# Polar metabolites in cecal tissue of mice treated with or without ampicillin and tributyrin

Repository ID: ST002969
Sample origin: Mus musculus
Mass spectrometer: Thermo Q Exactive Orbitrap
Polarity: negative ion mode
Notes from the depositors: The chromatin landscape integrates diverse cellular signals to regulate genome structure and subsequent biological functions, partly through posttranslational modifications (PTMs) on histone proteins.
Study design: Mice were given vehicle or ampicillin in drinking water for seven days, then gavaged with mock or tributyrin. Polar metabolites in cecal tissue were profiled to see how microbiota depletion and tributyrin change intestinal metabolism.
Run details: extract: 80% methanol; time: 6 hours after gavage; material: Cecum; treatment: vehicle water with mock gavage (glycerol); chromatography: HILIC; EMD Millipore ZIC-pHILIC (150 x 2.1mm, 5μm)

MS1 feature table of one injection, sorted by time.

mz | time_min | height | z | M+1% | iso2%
60.978 | 8.45 | 9.5e4 | - | - | -
149.047 | 8.45 | 7.0e4 | - | - | -
393.084 | 8.45 | 5.5e4 | - | - | -
112.040 | 8.45 | 4.3e4 | - | - | -
150.031 | 8.45 | 4.1e4 | - | - | -
140.047 | 8.45 | 3.9e4 | - | - | -
94.993 | 8.45 | 3.8e4 | - | - | -
191.057 | 8.45 | 3.6e4 | - | - | -
104.026 | 8.45 | 3.4e4 | - | - | -
157.013 | 8.48 | 7.2e4 | - | - | -
110.044 | 8.51 | 4.4e4 | - | - | -
208.062 | 8.51 | 3.9e4 | - | - | -
201.088 | 8.51 | 3.7e4 | - | - | -
293.997 | 8.51 | 3.6e4 | - | - | -
85.030 | 8.55 | 3.8e5 | - | - | -
254.071 | 8.55 | 1.2e5 | - | - | -
229.145 | 8.55 | 1.0e5 | - | - | -
114.936 | 8.55 | 1.0e5 | - | - | -
116.007 | 8.55 | 3.5e4 | - | - | -
173.057 | 8.55 | 3.4e4 | - | - | -
283.082 | 8.58 | 1.7e5 | 1 | 14 | -
159.068 | 8.61 | 1.3e5 | - | - | -
162.067 | 8.61 | 5.3e4 | - | - | -
108.040 | 8.61 | 4.3e4 | - | - | -
152.046 | 8.61 | 3.8e4 | - | - | -
119.025 | 8.61 | 3.7e4 | - | - | -
162.078 | 8.61 | 3.3e4 | - | - | -
60.977 | 8.64 | 1.4e5 | - | - | -
61.009 | 8.64 | 1.4e5 | - | - | -
93.009 | 8.64 | 6.2e4 | - | - | -
122.988 | 8.64 | 4.0e4 | - | - | -
485.222 | 8.65 | 2.1e5 | 1 | 29 | 3
101.025 | 8.67 | 3.1e5 | - | - | -
72.994 | 8.67 | 1.3e5 | - | - | -
121.030 | 8.67 | 1.0e5 | - | - | -
138.020 | 8.67 | 4.0e4 | - | - | -
68.014 | 8.71 | 3.4e5 | - | - | -
110.036 | 8.71 | 3.0e5 | - | - | -
66.010 | 8.71 | 2.3e5 | - | - | -
131.037 | 8.71 | 1.5e5 | - | - | -
69.009 | 8.71 | 1.2e5 | - | - | -
93.010 | 8.71 | 8.5e4 | - | - | -
94.005 | 8.71 | 7.7e4 | - | - | -
56.996 | 8.71 | 7.3e4 | - | - | -
97.041 | 8.71 | 4.8e4 | - | - | -
104.026 | 8.71 | 4.7e4 | - | - | -
95.986 | 8.71 | 4.5e4 | - | - | -
84.029 | 8.71 | 4.4e4 | - | - | -
71.014 | 8.74 | 3.4e5 | - | - | -
57.034 | 8.74 | 1.6e5 | - | - | -
72.994 | 8.74 | 1.6e5 | - | - | -
94.030 | 8.74 | 4.5e4 | - | - | -
213.089 | 8.74 | 4.4e4 | - | - | -
202.073 | 8.74 | 4.4e4 | - | - | -
167.058 | 8.74 | 4.1e4 | - | - | -
460.177 | 8.75 | 3.6e4 | 1 | 24 | -
60.978 | 8.77 | 1.5e5 | - | - | -
184.062 | 8.80 | 7.9e4 | - | - | -
160.062 | 8.80 | 4.7e4 | - | - | -
153.019 | 8.80 | 4.0e4 | - | - | -
165.056 | 8.84 | 2.0e5 | - | - | -
61.008 | 8.84 | 1.4e5 | - | - | -
131.037 | 8.84 | 1.1e5 | - | - | -
173.046 | 8.84 | 8.3e4 | - | - | -
217.033 | 8.84 | 4.6e4 | - | - | -
178.054 | 8.84 | 4.1e4 | - | - | -
536.208 | 8.84 | 1.6e5 | 1 | 28 | -
445.078 | 8.84 | 3.5e4 | 1 | 24 | -
60.978 | 8.87 | 1.3e5 | - | - | -
114.936 | 8.87 | 8.6e4 | - | - | -
61.024 | 8.87 | 3.7e4 | - | - | -
122.036 | 8.90 | 1.1e5 | - | - | -
432.181 | 8.90 | 4.8e4 | - | - | -
100.986 | 8.90 | 4.6e4 | - | - | -
111.009 | 8.93 | 2.0e5 | - | - | -
61.008 | 8.93 | 1.6e5 | - | - | -
144.057 | 8.93 | 7.2e4 | - | - | -
198.079 | 8.93 | 6.6e4 | - | - | -
117.056 | 8.93 | 6.1e4 | - | - | -
93.010 | 8.93 | 6.0e4 | - | - | -
187.062 | 8.93 | 5.0e4 | - | - | -
84.020 | 8.93 | 4.6e4 | - | - | -
67.030 | 8.93 | 4.1e4 | - | - | -
160.052 | 8.93 | 4.0e4 | - | - | -
61.054 | 8.93 | 3.9e4 | - | - | -
144.045 | 8.96 | 9.5e4 | - | - | -
226.996 | 8.96 | 5.6e4 | - | - | -
209.067 | 8.96 | 5.5e4 | - | - | -
130.023 | 9.00 | 1.2e5 | - | - | -
114.936 | 9.00 | 8.3e4 | - | - | -
146.061 | 9.00 | 3.8e4 | - | - | -
456.182 | 9.00 | 4.2e4 | 1 | 22 | -
121.030 | 9.03 | 1.2e5 | - | - | -
132.013 | 9.03 | 9.9e4 | - | - | -
146.046 | 9.03 | 5.5e4 | - | - | -
60.931 | 9.03 | 5.5e4 | - | - | -
60.978 | 9.06 | 1.4e5 | - | - | -
602.313 | 9.07 | 1.5e5 | 1 | 32 | 7
479.302 | 9.07 | 4.9e4 | 1 | 29 | 6
219.088 | 9.09 | 5.5e4 | - | - | -
